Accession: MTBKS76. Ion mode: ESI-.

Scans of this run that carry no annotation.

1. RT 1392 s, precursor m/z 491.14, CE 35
strong (>30%): 293.05 328.01 444.81
medium (5-30%): 294.01 354.75 402.14 422.64 444.06 445.79 447.06

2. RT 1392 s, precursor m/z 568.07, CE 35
strong (>30%): 347.92
medium (5-30%): 206.95 219.06 303.94 484.67 500.73 508.79 510.35 520.86 521.78

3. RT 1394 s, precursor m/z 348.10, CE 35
strong (>30%): 206.98 290.83 303.98
medium (5-30%): 208.12 278.87 305.02

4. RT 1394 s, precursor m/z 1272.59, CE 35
strong (>30%): 1226.45
medium (5-30%): 1224.34 1225.62

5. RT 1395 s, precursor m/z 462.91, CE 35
strong (>30%): 404.81
medium (5-30%): 218.75 394.91 402.96 404.03 405.88 416.06
weak (<5%): 220.92

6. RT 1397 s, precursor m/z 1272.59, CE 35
strong (>30%): 1226.36
medium (5-30%): 1224.35 1225.54

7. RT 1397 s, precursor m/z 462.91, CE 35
strong (>30%): 404.82
medium (5-30%): 218.93 394.88 403.86 405.88
weak (<5%): 220.97 415.95 417.06

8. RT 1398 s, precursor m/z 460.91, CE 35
strong (>30%): 402.80
medium (5-30%): 160.94 207.01 218.94 392.86 403.98 415.26
weak (<5%): 298.16 413.38

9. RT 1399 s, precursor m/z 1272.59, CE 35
strong (>30%): 1226.50
medium (5-30%): 1224.33 1225.85

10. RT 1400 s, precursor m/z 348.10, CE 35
strong (>30%): 206.94 290.86 303.95
medium (5-30%): 278.84 304.96
weak (<5%): 208.08

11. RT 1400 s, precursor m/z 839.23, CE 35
strong (>30%): 676.99 678.11
medium (5-30%): 514.94 516.01

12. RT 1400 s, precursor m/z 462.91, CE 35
strong (>30%): 404.79
medium (5-30%): 218.90 394.99 403.86 405.91 414.97 416.08
weak (<5%): 220.94

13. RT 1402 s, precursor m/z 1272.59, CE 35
strong (>30%): 1226.32

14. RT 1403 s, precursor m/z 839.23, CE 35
strong (>30%): 676.97 678.09
medium (5-30%): 514.97
weak (<5%): 516.06

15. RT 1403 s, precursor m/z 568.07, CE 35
strong (>30%): 347.80
medium (5-30%): 207.00 243.06 304.10 348.80 500.71 508.94 510.71 520.80 521.80

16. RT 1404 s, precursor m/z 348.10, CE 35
strong (>30%): 206.99 290.95 304.00
medium (5-30%): 278.80 305.07

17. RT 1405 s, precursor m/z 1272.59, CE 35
strong (>30%): 1226.29

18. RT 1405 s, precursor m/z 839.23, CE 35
strong (>30%): 677.02
medium (5-30%): 514.98 516.13 678.12

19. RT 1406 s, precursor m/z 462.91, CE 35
strong (>30%): 404.82
medium (5-30%): 218.97 394.94 402.82 403.92 405.93 415.01 416.02

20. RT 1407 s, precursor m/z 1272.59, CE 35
strong (>30%): 1226.35

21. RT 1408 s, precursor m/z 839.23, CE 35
strong (>30%): 676.97
medium (5-30%): 515.01 516.07 678.00
weak (<5%): 791.75

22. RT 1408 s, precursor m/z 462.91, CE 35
strong (>30%): 404.78 414.99
medium (5-30%): 220.66 402.91 403.95 405.80 416.08 417.13
weak (<5%): 218.82 417.92

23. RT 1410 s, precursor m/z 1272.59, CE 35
strong (>30%): 1226.34

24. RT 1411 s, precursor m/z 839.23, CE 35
strong (>30%): 676.96
medium (5-30%): 514.96 516.03 678.11

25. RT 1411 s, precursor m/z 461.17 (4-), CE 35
strong (>30%): 402.76 414.99
medium (5-30%): 392.89 403.81 416.00
weak (<5%): 218.97

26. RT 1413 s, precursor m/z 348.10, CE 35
strong (>30%): 206.94 290.85 304.02
medium (5-30%): 208.08 278.91 305.03

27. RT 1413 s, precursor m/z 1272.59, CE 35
strong (>30%): 1226.35

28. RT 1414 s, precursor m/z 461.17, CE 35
strong (>30%): 402.77 414.93
medium (5-30%): 403.85 415.97
weak (<5%): 218.95 392.89

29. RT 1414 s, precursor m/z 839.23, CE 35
strong (>30%): 677.01
medium (5-30%): 514.94 678.04
weak (<5%): 516.02

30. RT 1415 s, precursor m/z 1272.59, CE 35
strong (>30%): 1226.43

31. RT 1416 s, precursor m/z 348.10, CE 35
strong (>30%): 206.94 290.80 304.00
medium (5-30%): 278.89 304.95
weak (<5%): 208.01

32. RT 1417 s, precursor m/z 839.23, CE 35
strong (>30%): 676.99
medium (5-30%): 515.00 516.12 678.11

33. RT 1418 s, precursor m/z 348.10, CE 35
strong (>30%): 206.92 290.80 303.97
medium (5-30%): 278.80 304.98
weak (<5%): 208.04

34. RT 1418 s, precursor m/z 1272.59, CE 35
strong (>30%): 1226.34

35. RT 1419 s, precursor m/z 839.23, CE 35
strong (>30%): 676.95
medium (5-30%): 515.04 678.00

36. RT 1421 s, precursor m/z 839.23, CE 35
strong (>30%): 677.02
medium (5-30%): 514.99 677.97

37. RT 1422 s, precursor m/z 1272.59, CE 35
strong (>30%): 1226.34

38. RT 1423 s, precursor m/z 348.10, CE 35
strong (>30%): 206.95 290.95 304.04
medium (5-30%): 278.88 305.16

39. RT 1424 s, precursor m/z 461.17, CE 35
strong (>30%): 414.94
medium (5-30%): 402.79 415.93

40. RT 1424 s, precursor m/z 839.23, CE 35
strong (>30%): 677.02
medium (5-30%): 514.98 678.08

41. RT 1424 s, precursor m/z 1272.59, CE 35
strong (>30%): 1226.25

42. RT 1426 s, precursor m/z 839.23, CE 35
strong (>30%): 677.02
medium (5-30%): 515.01 678.05

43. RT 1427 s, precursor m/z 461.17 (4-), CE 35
strong (>30%): 402.78 414.98
medium (5-30%): 218.86 392.88 403.75 416.06

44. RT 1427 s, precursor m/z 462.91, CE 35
strong (>30%): 404.78 414.96
medium (5-30%): 218.95 220.98 403.80 405.86 415.98 416.90
weak (<5%): 394.80

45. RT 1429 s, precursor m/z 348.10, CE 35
strong (>30%): 206.96 290.83 303.98
medium (5-30%): 207.99 278.81 305.10

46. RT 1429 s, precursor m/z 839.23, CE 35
strong (>30%): 676.95
medium (5-30%): 514.96 677.97

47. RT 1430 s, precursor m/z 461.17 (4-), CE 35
strong (>30%): 402.76 414.94
medium (5-30%): 218.98 304.02 392.86 403.80 404.80 413.80 415.94

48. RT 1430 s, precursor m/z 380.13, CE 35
strong (>30%): 265.06 302.00
medium (5-30%): 266.10 303.13 310.79
weak (<5%): 320.86 322.83

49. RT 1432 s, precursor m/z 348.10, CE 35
strong (>30%): 207.01 290.86 304.05
medium (5-30%): 208.07 278.86 305.05

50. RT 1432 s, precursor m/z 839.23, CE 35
strong (>30%): 676.98
medium (5-30%): 514.96 678.01

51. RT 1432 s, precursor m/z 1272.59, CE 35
strong (>30%): 1226.43

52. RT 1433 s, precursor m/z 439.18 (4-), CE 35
strong (>30%): 393.07
medium (5-30%): 218.82 394.10

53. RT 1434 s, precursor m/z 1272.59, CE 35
strong (>30%): 1226.30

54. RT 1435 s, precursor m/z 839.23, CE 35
strong (>30%): 677.01
medium (5-30%): 515.00 678.11

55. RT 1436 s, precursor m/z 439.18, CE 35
strong (>30%): 393.00
medium (5-30%): 218.84 393.98

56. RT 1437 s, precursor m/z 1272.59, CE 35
strong (>30%): 1226.33

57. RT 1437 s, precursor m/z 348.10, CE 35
strong (>30%): 206.97 290.95 304.00
medium (5-30%): 207.97 278.91 305.03

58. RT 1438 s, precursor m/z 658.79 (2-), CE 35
strong (>30%): 599.29 635.70
medium (5-30%): 589.82 1226.30 1227.32

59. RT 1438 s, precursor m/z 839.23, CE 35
strong (>30%): 677.04
medium (5-30%): 514.95 678.00

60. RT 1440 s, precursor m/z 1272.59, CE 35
strong (>30%): 1226.27

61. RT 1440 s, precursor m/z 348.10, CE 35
strong (>30%): 207.02 290.89 304.04
medium (5-30%): 278.95 305.08
weak (<5%): 208.06

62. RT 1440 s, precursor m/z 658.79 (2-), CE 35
strong (>30%): 599.29 635.69
medium (5-30%): 589.88 1226.28 1227.32

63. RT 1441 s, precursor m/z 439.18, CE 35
strong (>30%): 393.00
medium (5-30%): 218.90 394.10

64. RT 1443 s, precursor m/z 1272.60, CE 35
strong (>30%): 1226.30

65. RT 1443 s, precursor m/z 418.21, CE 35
strong (>30%): 338.07 348.81 350.90
medium (5-30%): 207.11 208.11 256.98 305.04 350.11 372.00 400.10

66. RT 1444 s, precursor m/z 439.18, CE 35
strong (>30%): 218.96 393.07
medium (5-30%): 370.85 394.10 419.27

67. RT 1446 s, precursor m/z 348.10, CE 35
strong (>30%): 206.95 290.82 304.00
medium (5-30%): 208.17 278.89 305.10
weak (<5%): 185.09

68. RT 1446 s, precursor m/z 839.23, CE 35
strong (>30%): 676.95
medium (5-30%): 514.96 677.97
weak (<5%): 516.07

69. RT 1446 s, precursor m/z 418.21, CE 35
strong (>30%): 338.17 348.88 350.87
medium (5-30%): 160.97 208.02 305.06 349.85 370.84 400.16 401.20

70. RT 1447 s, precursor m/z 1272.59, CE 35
strong (>30%): 1226.33

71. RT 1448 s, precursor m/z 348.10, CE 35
strong (>30%): 206.98 290.86 303.97
medium (5-30%): 208.09 278.80 305.05
weak (<5%): 185.08

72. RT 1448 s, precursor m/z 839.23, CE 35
strong (>30%): 676.96
medium (5-30%): 514.98 678.03
weak (<5%): 516.05

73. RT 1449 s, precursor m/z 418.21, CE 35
strong (>30%): 338.02 348.86 350.96
medium (5-30%): 207.05 208.07 209.09 305.23 338.68 350.14 400.21

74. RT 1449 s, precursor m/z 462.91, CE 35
strong (>30%): 404.81
medium (5-30%): 218.95 220.93 404.10 405.75 415.89 417.90

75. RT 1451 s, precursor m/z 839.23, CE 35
strong (>30%): 677.05
medium (5-30%): 515.02 516.05 678.10

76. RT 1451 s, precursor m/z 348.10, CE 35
strong (>30%): 207.02 290.95 304.01
medium (5-30%): 278.83 305.07
weak (<5%): 208.05

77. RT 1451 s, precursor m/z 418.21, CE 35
strong (>30%): 338.10 348.81 350.80
medium (5-30%): 206.99 207.90 257.13 305.14 305.91 349.90 400.14

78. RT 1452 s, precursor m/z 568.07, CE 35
strong (>30%): 347.85
medium (5-30%): 206.93 304.15 347.13 404.87 500.35 501.11 510.72 520.82 521.89

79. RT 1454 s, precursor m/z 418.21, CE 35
strong (>30%): 337.98 348.85 350.91
medium (5-30%): 208.11 209.04 257.08 305.14 349.87 400.10 401.06

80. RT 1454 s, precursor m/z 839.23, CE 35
strong (>30%): 676.99
medium (5-30%): 514.96 677.99
weak (<5%): 515.91

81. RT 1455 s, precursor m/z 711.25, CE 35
strong (>30%): 549.09
medium (5-30%): 550.10

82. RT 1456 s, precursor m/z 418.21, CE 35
strong (>30%): 338.04 348.82 350.82
medium (5-30%): 206.91 207.98 305.13 306.10 349.98 370.99 400.13

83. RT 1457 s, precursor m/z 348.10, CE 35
strong (>30%): 206.97 290.91 303.99
medium (5-30%): 278.91 304.96
weak (<5%): 185.11 208.10

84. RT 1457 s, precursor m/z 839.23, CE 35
strong (>30%): 676.95
medium (5-30%): 514.99 678.07
weak (<5%): 516.11

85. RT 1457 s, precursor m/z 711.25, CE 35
strong (>30%): 549.08
medium (5-30%): 550.16

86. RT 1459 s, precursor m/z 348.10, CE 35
strong (>30%): 207.01 290.82 304.02
medium (5-30%): 278.94 305.01

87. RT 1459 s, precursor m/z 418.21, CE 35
strong (>30%): 338.07 348.83 350.91
medium (5-30%): 207.07 305.08 306.03 349.92 372.79 400.18 401.03

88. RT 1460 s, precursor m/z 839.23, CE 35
strong (>30%): 676.93
medium (5-30%): 515.02 678.09
weak (<5%): 515.96

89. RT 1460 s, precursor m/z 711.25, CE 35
strong (>30%): 549.12
medium (5-30%): 550.11 664.78

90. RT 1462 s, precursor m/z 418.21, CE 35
strong (>30%): 348.87 350.85
medium (5-30%): 207.02 208.06 305.12 338.01 338.65 349.88 400.18 401.06

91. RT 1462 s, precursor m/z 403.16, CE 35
strong (>30%): 241.05
medium (5-30%): 196.99 242.14

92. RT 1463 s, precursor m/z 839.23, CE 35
strong (>30%): 676.99
medium (5-30%): 515.01 678.02

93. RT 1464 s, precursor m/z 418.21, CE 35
strong (>30%): 348.85 350.82
medium (5-30%): 207.01 208.04 305.03 306.01 337.97 349.94 400.30 401.14

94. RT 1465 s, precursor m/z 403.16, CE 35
strong (>30%): 241.03
medium (5-30%): 197.01 242.03

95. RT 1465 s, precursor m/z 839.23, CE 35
strong (>30%): 676.94
medium (5-30%): 515.00 677.93
weak (<5%): 792.84

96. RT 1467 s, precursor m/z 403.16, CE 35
strong (>30%): 241.01
medium (5-30%): 197.02 242.02

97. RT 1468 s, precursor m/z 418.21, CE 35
strong (>30%): 348.82 350.93
medium (5-30%): 208.03 209.05 305.00 306.08 338.16 349.83 379.87 400.09

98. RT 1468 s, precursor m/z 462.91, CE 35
strong (>30%): 404.84
medium (5-30%): 220.80 263.14 394.85 403.90 405.80 416.03
weak (<5%): 403.10 418.01

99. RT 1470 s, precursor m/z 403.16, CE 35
strong (>30%): 241.05
medium (5-30%): 197.02 241.98

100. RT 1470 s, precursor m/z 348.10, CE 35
strong (>30%): 207.02 290.86 304.00
medium (5-30%): 278.91 305.09
weak (<5%): 208.02

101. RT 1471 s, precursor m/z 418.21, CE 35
strong (>30%): 348.83 350.93
medium (5-30%): 206.94 208.02 305.01 306.04 338.07 349.92 400.18 401.19

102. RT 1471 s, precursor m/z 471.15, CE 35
strong (>30%): 263.03
medium (5-30%): 264.12 305.01 403.02 424.51 425.14

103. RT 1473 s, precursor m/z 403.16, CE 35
strong (>30%): 241.00
medium (5-30%): 197.10 242.02

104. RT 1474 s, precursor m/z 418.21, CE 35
strong (>30%): 338.06 348.82 350.87
medium (5-30%): 207.01 208.11 209.04 257.13 305.14 349.89 400.05

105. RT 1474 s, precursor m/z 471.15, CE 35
strong (>30%): 263.01 425.10
medium (5-30%): 264.16 305.01 403.10 424.41
weak (<5%): 403.97 426.07

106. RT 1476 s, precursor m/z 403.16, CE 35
strong (>30%): 241.04
medium (5-30%): 197.08 242.01

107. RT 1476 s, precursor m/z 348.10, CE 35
strong (>30%): 206.93 290.86 304.02
medium (5-30%): 278.89 305.00

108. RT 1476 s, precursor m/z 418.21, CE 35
strong (>30%): 257.11 337.96 348.87 350.83
medium (5-30%): 208.06 305.05 338.65 349.96 371.90 400.15

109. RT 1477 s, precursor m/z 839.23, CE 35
strong (>30%): 677.00 678.09
medium (5-30%): 514.99
weak (<5%): 516.03

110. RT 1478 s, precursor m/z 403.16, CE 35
strong (>30%): 241.03
medium (5-30%): 197.06 241.99

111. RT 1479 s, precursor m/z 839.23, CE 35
strong (>30%): 676.98
medium (5-30%): 514.98 677.97

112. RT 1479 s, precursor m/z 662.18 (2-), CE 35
strong (>30%): 581.18 600.27
medium (5-30%): 419.20 499.98 500.71 582.08 592.67 599.38 601.31 602.30

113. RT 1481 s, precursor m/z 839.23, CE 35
strong (>30%): 677.00
medium (5-30%): 514.96 678.00
weak (<5%): 516.00

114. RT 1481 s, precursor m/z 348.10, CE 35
strong (>30%): 206.96 290.82 304.05
medium (5-30%): 278.96 305.13

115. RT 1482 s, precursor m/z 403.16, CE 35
strong (>30%): 241.05
medium (5-30%): 197.20 242.09 356.90

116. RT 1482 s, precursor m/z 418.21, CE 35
strong (>30%): 257.02 338.01 348.88 350.93
medium (5-30%): 206.97 208.00 305.19 349.89 400.16

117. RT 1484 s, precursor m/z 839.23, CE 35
strong (>30%): 676.96
medium (5-30%): 514.99 677.95

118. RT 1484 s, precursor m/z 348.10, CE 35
strong (>30%): 207.02 290.89 304.03
medium (5-30%): 208.04 278.89 305.08
